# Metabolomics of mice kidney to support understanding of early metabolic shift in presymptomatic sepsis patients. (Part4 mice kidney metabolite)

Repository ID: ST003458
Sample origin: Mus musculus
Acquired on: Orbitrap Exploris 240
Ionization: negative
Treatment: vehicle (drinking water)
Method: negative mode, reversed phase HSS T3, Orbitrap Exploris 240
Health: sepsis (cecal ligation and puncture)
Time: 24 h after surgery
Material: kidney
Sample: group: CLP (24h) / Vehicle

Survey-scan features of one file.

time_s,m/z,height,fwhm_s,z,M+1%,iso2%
271,231.899,6.5e4,3,-,-,-
271,187.873,6.3e4,6,-,-,-
271,199.805,6.1e4,5,-,-,-
271,219.009,6.0e4,3,-,-,-
271,260.940,6.0e4,3,-,-,-
271,275.919,5.8e4,8,-,-,-
272,468.016,7.7e4,3,-,-,-
272,469.023,5.9e4,2,-,-,-
272,373.209,5.9e4,4,-,-,-
272,456.221,5.7e4,3,-,-,-
272,244.130,5.7e4,3,-,-,-
273,684.428,1.1e5,3,-,-,-
273,344.031,6.7e4,3,-,-,-
273,334.002,5.9e4,3,-,-,-
273,429.247,5.8e4,3,-,-,-
274,296.956,2.9e5,3,1,7,16
274,313.959,2.7e5,3,1,7,-
274,108.020,2.3e5,3,-,-,-
274,574.309,2.1e5,3,2,69,-
274,402.984,1.6e5,3,-,-,-
274,152.023,1.5e5,3,-,-,-
274,337.960,1.1e5,3,-,-,-
274,303.930,1.0e5,3,-,-,-
274,250.951,1.0e5,3,-,-,-
274,279.954,9.0e4,3,-,-,-
274,341.954,7.6e4,3,-,-,-
274,276.899,7.3e4,3,-,-,-
274,325.042,7.3e4,3,-,-,-
274,150.018,7.1e4,3,-,-,-
274,315.016,5.9e4,3,-,-,-
274,278.896,5.8e4,3,-,-,-
275,248.925,1.5e5,5,-,-,-
275,250.922,1.1e5,5,-,-,-
275,403.068,9.7e4,3,-,-,-
276,295.094,2.2e5,3,-,-,-
276,308.125,2.1e5,3,-,-,-
276,366.028,1.8e5,3,-,-,-
276,345.214,1.0e5,3,-,-,-
276,372.225,9.1e4,3,-,-,-
276,370.002,7.5e4,2,1,27,-
276,380.031,6.1e4,3,-,-,-
277,356.000,3.6e5,3,1,14,58
277,289.068,3.3e5,3,-,-,-
277,407.052,1.9e5,2,-,-,-
277,116.929,1.8e5,19,-,-,-
277,403.904,1.6e5,2,-,-,-
277,187.109,1.6e5,3,-,-,-
277,376.057,1.6e5,3,-,-,-
277,405.901,1.4e5,3,1,20,-
277,359.031,8.0e4,2,-,-,-
277,390.933,7.6e4,3,-,-,-
277,342.987,7.3e4,2,-,-,-
277,371.921,6.3e4,3,-,-,-
277,331.060,6.2e4,3,-,-,-
277,129.019,5.8e4,3,-,-,-
277,115.040,3.9e5,3,-,-,-
277,305.968,1.1e5,4,-,-,-
277,295.939,8.2e4,4,-,-,-
277,158.925,7.8e4,4,-,-,-
277,274.859,7.0e4,38,-,-,-
277,102.934,6.5e4,92,-,-,-
278,102.949,2.8e5,7,-,-,-
278,364.003,1.7e5,3,-,-,-
278,103.040,1.6e5,5,-,-,-
278,353.974,1.4e5,3,-,-,-
278,343.946,1.4e5,3,-,-,-
278,345.942,9.1e4,3,-,-,-
278,329.183,6.2e4,3,-,-,-
279,329.219,2.2e5,3,-,-,-
279,349.868,5.7e4,7,-,-,-
279,276.102,1.8e5,3,-,-,-
279,345.039,9.4e4,3,-,-,-
280,336.168,2.7e5,3,1,14,-
280,369.979,1.5e5,3,-,-,-
280,344.031,1.4e5,3,-,-,-
280,371.082,1.4e5,3,-,-,-
280,334.003,1.2e5,5,-,-,-
280,371.976,7.7e4,3,-,-,-
280,386.241,6.6e4,3,-,-,-
280,286.888,6.3e4,3,-,-,-
280,257.089,5.9e4,3,-,-,-
281,403.068,4.0e5,3,-,-,-
281,393.040,3.2e5,2,-,-,-
281,383.011,2.8e5,3,-,-,-
281,622.380,2.8e5,3,1,29,-
281,372.139,2.8e5,3,-,-,-
281,259.094,2.3e5,3,-,-,-
281,385.008,1.9e5,3,-,-,-
281,358.071,1.6e5,3,-,-,-
281,395.036,9.7e4,2,-,-,-
281,360.071,7.8e4,3,-,-,-
281,348.042,6.5e4,3,-,-,-
281,159.030,6.1e4,5,-,-,-
282,231.099,1.6e5,3,-,-,-
282,183.848,1.2e5,27,-,-,-
282,187.072,1.2e5,3,-,-,-
282,332.146,1.0e5,3,-,-,-
282,238.858,9.1e4,26,-,-,-
282,629.301,7.2e4,2,-,-,-
282,245.060,6.9e4,3,-,-,-
